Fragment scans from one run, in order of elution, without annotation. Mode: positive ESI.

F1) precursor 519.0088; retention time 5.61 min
	184.0737 / 55
	184.1228 / 25
	250.9085 / 23
	364.4186 / 23
	368.1081 / 26
	375.1958 / 22
	385.0001 / 24
	399.8549 / 29
	442.5099 / 22
	454.9464 / 23
	507.4960 / 100
	509.4919 / 25
	516.4962 / 26
	517.2985 / 26

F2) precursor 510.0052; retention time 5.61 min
	205.1150 / 16
	215.0663 / 18
	272.1525 / 18
	380.9526 / 17
	387.8417 / 17
	395.4795 / 19
	425.2088 / 19
	453.9445 / 18
	479.4687 / 17
	498.4927 / 100
	499.0001 / 15
	507.4957 / 70
	508.0008 / 43
	508.4912 / 15

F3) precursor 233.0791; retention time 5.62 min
	102.0239 / 20
	147.1207 / 26
	158.0875 / 49
	179.1085 / 20
	182.9467 / 18
	213.9294 / 42
	233.0827 / 100

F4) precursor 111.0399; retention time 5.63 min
	78.0139 / 4
	79.0186 / 44
	87.0023 / 17
	88.0236 / 100
	96.0072 / 20
	97.0288 / 62
	98.0318 / 16
	99.0140 / 21

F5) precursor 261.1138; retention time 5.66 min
	153.1145 / 13
	180.1493 / 68
	183.0926 / 64
	187.0583 / 100
	198.8861 / 53
	201.1039 / 70
	207.9006 / 64
	213.0452 / 36
	220.1486 / 59
	229.0519 / 71
	229.1108 / 77
	243.0524 / 50
	247.0798 / 47
	259.2153 / 88

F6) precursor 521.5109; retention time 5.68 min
	104.1083 / 63
	184.0729 / 100
	271.9042 / 21
	321.9335 / 19
	350.8964 / 15
	439.4750 / 19
	465.8311 / 16
	496.2952 / 27
	498.4944 / 43
	500.9962 / 19
	501.3643 / 18
	502.3403 / 23
	507.4994 / 60
	509.9987 / 29

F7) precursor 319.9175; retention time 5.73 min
	201.0767 / 68
	225.8932 / 95
	229.0192 / 78
	232.9328 / 66
	233.9320 / 87
	241.9356 / 71
	248.1762 / 68
	261.1018 / 71
	269.9172 / 75
	299.9095 / 100
	303.1736 / 63
	306.1775 / 66
	308.9096 / 72
	309.9063 / 96

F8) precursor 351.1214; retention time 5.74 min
	97.1000 / 6
	147.0829 / 7
	193.9006 / 9
	245.8886 / 6
	268.8567 / 7
	271.1310 / 9
	286.8589 / 6
	292.1078 / 9
	303.7912 / 5
	319.8716 / 7
	320.9072 / 10
	333.3962 / 5
	349.1879 / 12
	351.1214 / 100

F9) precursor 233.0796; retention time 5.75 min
	95.0840 / 20
	176.8988 / 21
	184.9445 / 20
	193.0049 / 18
	233.0768 / 100

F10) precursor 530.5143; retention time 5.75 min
	135.0949 / 36
	209.1580 / 29
	262.9239 / 44
	348.8675 / 32
	398.8653 / 35
	408.3610 / 31
	416.8205 / 32
	427.5107 / 30
	452.8171 / 32
	486.1910 / 36
	487.4564 / 28
	498.5035 / 35
	507.5003 / 100
	515.7060 / 30

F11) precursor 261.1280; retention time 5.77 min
	106.0718 / 67
	147.0803 / 84
	163.9439 / 9
	172.9458 / 83
	184.1058 / 25
	190.9572 / 58
	203.0733 / 15
	222.2306 / 15
	239.0804 / 46
	242.1434 / 89
	243.0124 / 48
	250.9419 / 100
	251.9324 / 83
	252.9479 / 59

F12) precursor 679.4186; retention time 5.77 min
	253.9070 / 15
	292.9011 / 14
	352.0407 / 17
	396.8507 / 17
	489.8135 / 15
	491.3094 / 18
	518.7810 / 15
	542.0710 / 15
	542.7657 / 14
	545.8033 / 17
	567.3233 / 17
	629.7614 / 20
	677.4175 / 18
	679.4223 / 100

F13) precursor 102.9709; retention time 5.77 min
	84.9591 / 100
	85.2556 / 6
	102.9713 / 23

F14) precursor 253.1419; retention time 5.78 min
	109.1016 / 21
	197.9058 / 19
	198.9341 / 23
	203.9171 / 18
	216.9391 / 54
	219.1075 / 25
	221.9419 / 17
	222.9276 / 20
	228.9606 / 16
	232.9314 / 32
	234.9540 / 100
	235.9405 / 21
	236.9482 / 22
	248.9463 / 23

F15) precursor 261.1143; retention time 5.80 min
	97.0689 / 58
	112.9916 / 76
	184.0932 / 59
	196.9167 / 80
	200.9433 / 94
	203.8995 / 100
	206.0904 / 73

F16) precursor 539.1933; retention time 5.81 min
	139.1094 / 11
	253.1399 / 20
	270.0766 / 14
	304.0981 / 9
	307.0966 / 38
	308.1004 / 9
	350.8701 / 9
	354.2167 / 13
	376.1826 / 10
	421.9877 / 10
	465.9084 / 12
	492.7932 / 9
	502.3767 / 14
	539.1885 / 100

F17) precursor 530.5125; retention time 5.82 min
	123.0419 / 55
	247.1626 / 87
	294.8299 / 82
	341.8504 / 59
	387.2496 / 76
	387.8471 / 73
	433.9390 / 67
	446.7702 / 100
	452.8276 / 73
	455.5070 / 62
	488.7980 / 69
	508.4961 / 60
	516.4869 / 64
	518.9895 / 72

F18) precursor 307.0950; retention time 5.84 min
	123.0384 / 7
	165.1255 / 7
	212.9151 / 6
	232.9069 / 7
	236.8747 / 9
	258.9054 / 6
	262.1141 / 6
	263.8813 / 6
	279.1494 / 5
	279.1979 / 7
	291.0363 / 7
	297.1171 / 6
	297.8907 / 9
	307.0946 / 100

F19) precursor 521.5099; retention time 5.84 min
	135.1237 / 17
	180.1019 / 18
	216.9087 / 16
	349.8983 / 23
	401.8659 / 17
	427.3349 / 18
	489.9846 / 19
	490.1312 / 17
	507.5018 / 100
	507.6187 / 19
	508.0063 / 33
	510.1534 / 19
	516.5024 / 17
	519.3361 / 16

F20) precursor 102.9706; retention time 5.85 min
	84.9607 / 100
	97.0282 / 93
	102.9702 / 27

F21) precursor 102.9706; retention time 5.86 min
	84.9594 / 100
	84.9792 / 46
	85.0279 / 6
	99.5296 / 26

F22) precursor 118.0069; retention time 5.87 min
	99.9487 / 100
	100.0199 / 55

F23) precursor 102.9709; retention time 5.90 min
	79.0139 / 5
	84.9593 / 100
	89.0183 / 18
	97.0269 / 10
	102.9729 / 19

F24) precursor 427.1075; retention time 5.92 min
	96.0986 / 4
	105.0307 / 8
	158.0998 / 4
	160.9925 / 7
	163.0251 / 4
	215.0229 / 8
	263.8940 / 4
	301.0933 / 5
	311.1541 / 4
	360.1958 / 5
	361.9573 / 5
	365.1327 / 9
	423.1821 / 4
	427.1064 / 100

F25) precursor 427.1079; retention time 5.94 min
	105.0342 / 22
	184.0685 / 8
	197.0168 / 8
	215.0185 / 18
	255.8734 / 8
	270.1248 / 9
	332.6835 / 8
	369.1938 / 8
	371.8232 / 9
	400.1159 / 9
	405.1647 / 18
	407.8425 / 9
	423.1651 / 11
	427.1083 / 100

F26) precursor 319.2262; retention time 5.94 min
	139.0704 / 56
	156.8894 / 68
	158.0121 / 54
	174.0749 / 86
	204.9140 / 58
	214.9216 / 76
	241.9402 / 64
	246.8938 / 62
	272.8775 / 86
	277.9035 / 64
	294.8803 / 98
	300.9182 / 57
	301.2127 / 100
	317.1249 / 55

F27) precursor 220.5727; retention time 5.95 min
	105.0336 / 100
	164.9806 / 19
	192.9400 / 23
	200.9496 / 47
	202.9267 / 21
	209.0620 / 21
	209.1415 / 22
	215.0231 / 87
	216.0255 / 26

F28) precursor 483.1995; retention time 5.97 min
	193.1252 / 13
	195.0705 / 11
	233.0811 / 15
	262.9262 / 12
	361.2154 / 12
	368.8777 / 16
	390.7827 / 11
	426.0446 / 11
	427.8409 / 16
	441.8442 / 13
	449.8322 / 11
	464.0942 / 14
	467.3305 / 12
	483.1984 / 100

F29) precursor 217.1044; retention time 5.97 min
	105.0367 / 13
	161.9604 / 17
	169.0566 / 16
	184.1134 / 15
	189.1245 / 8
	194.2206 / 9
	200.9191 / 8
	217.1059 / 100

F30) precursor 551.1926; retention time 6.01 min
	149.0591 / 100
	149.1331 / 17
	193.0886 / 52
	194.0880 / 23
	234.0804 / 16
	301.0967 / 16
	301.9028 / 16
	311.8448 / 21
	333.0959 / 23
	341.1022 / 24
	377.2017 / 17
	424.7925 / 25
	434.2505 / 16
	549.3796 / 18

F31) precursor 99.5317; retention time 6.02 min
	79.0185 / 70
	80.9922 / 13
	87.0067 / 19
	88.0248 / 100
	91.0274 / 15
	91.9424 / 5
	97.0309 / 20

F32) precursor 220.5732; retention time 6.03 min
	105.0339 / 100
	106.0389 / 4
	160.9928 / 16
	179.0031 / 11
	197.0123 / 22
	209.0640 / 27
	215.0227 / 63
	216.0327 / 3
	218.0726 / 17

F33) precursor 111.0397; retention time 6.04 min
	86.0610 / 89
	88.0296 / 80
	96.0110 / 73
	97.0623 / 100
	99.9423 / 19
	101.8754 / 69

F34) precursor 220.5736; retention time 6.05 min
	105.0330 / 100
	106.0376 / 13
	160.9904 / 12
	161.9956 / 4
	163.0743 / 6
	179.0017 / 19
	197.0115 / 38
	209.0647 / 14
	215.0226 / 94
	216.0235 / 7
	218.0738 / 7

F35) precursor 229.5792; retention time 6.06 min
	105.0342 / 100
	105.0647 / 7
	106.0374 / 9
	160.9899 / 12
	161.9927 / 6
	163.0744 / 11
	194.1051 / 5
	196.8710 / 5
	197.0118 / 43
	209.0655 / 26
	211.9729 / 5
	215.0227 / 82
	218.0724 / 11
	227.0833 / 5

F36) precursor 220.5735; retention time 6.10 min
	105.0337 / 100
	106.0378 / 5
	160.9915 / 14
	163.0760 / 11
	179.0005 / 14
	197.0125 / 24
	209.0654 / 16
	215.0233 / 62
	218.0678 / 9

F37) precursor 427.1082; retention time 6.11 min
	99.0805 / 4
	105.0336 / 5
	160.9897 / 7
	163.0746 / 12
	179.0012 / 6
	197.0096 / 6
	215.0212 / 19
	305.0686 / 5
	313.0986 / 4
	323.0885 / 5
	386.8955 / 4
	399.1155 / 18
	400.1119 / 7
	427.1075 / 100

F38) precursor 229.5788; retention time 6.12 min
	105.0332 / 100
	105.0624 / 7
	106.0361 / 7
	160.9881 / 10
	163.0782 / 16
	179.0006 / 19
	194.1072 / 6
	197.0136 / 28
	200.0612 / 9
	209.0651 / 61
	215.0232 / 73
	216.0220 / 7
	218.0708 / 29
	222.0785 / 6

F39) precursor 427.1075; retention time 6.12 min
	105.0323 / 6
	160.9914 / 6
	163.0750 / 13
	179.0028 / 6
	197.0118 / 8
	215.0226 / 26
	225.0077 / 3
	277.0801 / 4
	319.0482 / 5
	323.0795 / 10
	365.1337 / 5
	399.1319 / 6
	400.1202 / 7
	427.1053 / 100

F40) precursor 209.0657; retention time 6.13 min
	83.0837 / 18
	102.9713 / 13
	105.0323 / 100
	107.0872 / 26
	142.0605 / 27
	160.9925 / 38
	163.0705 / 17
	164.0717 / 25
	167.1525 / 18
	169.0984 / 23
	179.0014 / 38
	191.0621 / 20
	193.1261 / 20
	197.0129 / 66

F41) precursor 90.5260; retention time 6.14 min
	79.0168 / 25
	85.7760 / 12
	88.0220 / 100
	88.0352 / 34
	90.5235 / 29

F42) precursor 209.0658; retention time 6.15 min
	83.0889 / 49
	139.0012 / 53
	150.0746 / 61
	155.0156 / 42
	155.9158 / 59
	160.9910 / 100
	168.9777 / 21
	180.0029 / 35
	181.0164 / 69
	183.2337 / 27
	194.1277 / 37
	197.0126 / 85
	198.0170 / 43
	204.9498 / 35

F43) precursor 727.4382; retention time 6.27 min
	188.1036 / 3
	191.1031 / 4
	233.0647 / 3
	247.2033 / 5
	271.1505 / 5
	375.1941 / 5
	534.8022 / 3
	611.3528 / 3
	625.3524 / 4
	628.3922 / 4
	724.4452 / 6
	724.9543 / 5
	725.4499 / 11
	727.4335 / 100

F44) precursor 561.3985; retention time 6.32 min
	189.1090 / 5
	271.1525 / 7
	307.1066 / 5
	324.8087 / 6
	349.9036 / 5
	391.2233 / 5
	397.2266 / 5
	429.7084 / 5
	432.7166 / 5
	444.3283 / 5
	451.2241 / 7
	509.4340 / 6
	515.2960 / 5
	561.3979 / 100

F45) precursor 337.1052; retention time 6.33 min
	182.9355 / 6
	207.0976 / 19
	233.8992 / 7
	256.8648 / 5
	256.9055 / 5
	271.2935 / 8
	290.9150 / 6
	299.9821 / 7
	309.9190 / 6
	312.0876 / 7
	321.2430 / 5
	325.1841 / 8
	335.1804 / 6
	337.1056 / 100

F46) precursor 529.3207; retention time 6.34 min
	197.1319 / 58
	321.9761 / 56
	348.0261 / 52
	371.2157 / 59
	426.8307 / 51
	431.2669 / 52
	451.8778 / 52
	474.1323 / 62
	477.0722 / 54
	505.1380 / 52
	507.4981 / 100
	508.6094 / 50
	526.3058 / 61
	526.8101 / 63

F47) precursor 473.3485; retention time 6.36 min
	95.0869 / 9
	100.0883 / 7
	184.0721 / 8
	245.9908 / 8
	249.1187 / 11
	263.1227 / 10
	324.1106 / 9
	380.3755 / 7
	435.8683 / 8
	446.8594 / 7
	454.9976 / 7
	461.2122 / 7
	471.7599 / 9
	473.3452 / 100

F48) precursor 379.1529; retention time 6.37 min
	98.0582 / 14
	187.1540 / 13
	230.1123 / 14
	245.8646 / 14
	261.1006 / 10
	263.0951 / 10
	283.9044 / 12
	300.8426 / 13
	308.3398 / 13
	311.2053 / 11
	323.3769 / 11
	350.8776 / 10
	377.1605 / 12
	379.1493 / 100

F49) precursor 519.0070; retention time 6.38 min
	133.0868 / 10
	301.6913 / 6
	321.6905 / 8
	327.1461 / 8
	383.2270 / 7
	395.4856 / 6
	437.8345 / 8
	480.4606 / 6
	481.3456 / 6
	498.5010 / 20
	507.4923 / 30
	507.9943 / 7
	516.3953 / 6
	517.3698 / 100

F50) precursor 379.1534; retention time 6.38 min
	95.0867 / 12
	206.9267 / 18
	252.9036 / 17
	266.9441 / 15
	296.8244 / 14
	299.8916 / 12
	352.9018 / 17
	353.2099 / 23
	359.2326 / 14
	363.4026 / 22
	368.8686 / 15
	369.3669 / 14
	376.8700 / 13
	379.1509 / 100

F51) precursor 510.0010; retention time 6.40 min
	106.9569 / 21
	300.1469 / 18
	307.1572 / 24
	368.8728 / 34
	417.7534 / 18
	418.2463 / 23
	425.4792 / 22
	454.9362 / 18
	455.4925 / 19
	498.4855 / 86
	507.3286 / 32
	507.4984 / 100
	507.8264 / 37
	508.3367 / 46

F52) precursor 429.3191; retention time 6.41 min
	83.0827 / 9
	129.0544 / 7
	207.0530 / 13
	252.1039 / 7
	253.1282 / 9
	254.9095 / 9
	289.0958 / 6
	295.8845 / 9
	332.1662 / 6
	336.8619 / 8
	368.8696 / 6
	389.1562 / 10
	394.8909 / 9
	429.3177 / 100

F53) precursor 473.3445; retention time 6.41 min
	203.1040 / 7
	245.0653 / 5
	250.9672 / 5
	281.1041 / 5
	315.1990 / 6
	333.1678 / 5
	350.9103 / 7
	380.7119 / 5
	415.8216 / 8
	440.1546 / 6
	452.8531 / 6
	455.8260 / 6
	468.5042 / 6
	473.3450 / 100

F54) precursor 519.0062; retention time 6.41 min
	243.1211 / 6
	277.9997 / 7
	321.9244 / 7
	367.3118 / 5
	431.7415 / 6
	449.9671 / 6
	498.4876 / 10
	499.1109 / 5
	507.4971 / 29
	508.0051 / 5
	516.3760 / 7
	517.3187 / 7
	517.3702 / 100
	517.4373 / 6

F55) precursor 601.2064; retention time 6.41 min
	184.0780 / 10
	190.1200 / 11
	199.1635 / 11
	226.9051 / 16
	233.9059 / 25
	384.8386 / 12
	408.2565 / 10
	438.8415 / 11
	488.8077 / 13
	508.8339 / 13
	568.7719 / 20
	599.1126 / 10
	599.3636 / 10
	601.2057 / 100

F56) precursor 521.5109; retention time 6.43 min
	99.0472 / 14
	251.1116 / 14
	434.7711 / 16
	442.4766 / 13
	444.8407 / 14
	497.8141 / 16
	498.4886 / 36
	507.4974 / 100
	507.9947 / 30
	516.5085 / 22
	518.3806 / 21
	519.3316 / 65
	519.3813 / 19
	519.8370 / 56

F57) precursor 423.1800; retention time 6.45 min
	156.0108 / 10
	158.9961 / 11
	221.9188 / 13
	223.1299 / 17
	285.1096 / 13
	293.8716 / 13
	296.8871 / 9
	301.1450 / 13
	307.1156 / 12
	348.8660 / 13
	371.7097 / 17
	388.8495 / 20
	421.2878 / 10
	423.1840 / 100

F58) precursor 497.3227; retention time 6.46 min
	284.0895 / 13
	299.3633 / 14
	359.8702 / 13
	367.2020 / 16
	406.7396 / 14
	433.8325 / 15
	433.9478 / 13
	441.5154 / 13
	454.8196 / 19
	466.2410 / 17
	486.2264 / 13
	486.3267 / 14
	494.3214 / 17
	497.3176 / 100

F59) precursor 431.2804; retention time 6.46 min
	193.1334 / 24
	206.0886 / 17
	234.0545 / 31
	237.0611 / 17
	238.1665 / 17
	261.0698 / 24
	294.9509 / 18
	354.0232 / 22
	401.8592 / 17
	411.9044 / 20
	428.7801 / 21
	429.2279 / 23
	429.3210 / 100
	431.2776 / 79

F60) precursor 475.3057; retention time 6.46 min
	104.1044 / 11
	109.0281 / 12
	261.1790 / 11
	291.9551 / 13
	305.1169 / 10
	340.8962 / 14
	421.9991 / 11
	423.3344 / 15
	436.8578 / 12
	466.8212 / 11
	467.7830 / 13
	472.7903 / 14
	473.3401 / 100
	475.3050 / 47

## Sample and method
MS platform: maXis
Study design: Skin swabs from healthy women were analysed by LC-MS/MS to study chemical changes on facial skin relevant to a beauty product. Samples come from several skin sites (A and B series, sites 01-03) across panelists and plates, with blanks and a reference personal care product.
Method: C18 reverse phase, ESI positive, maXis
Run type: blank
Project: Shiseido skin samples
Keywords: skin, beauty products
MassIVE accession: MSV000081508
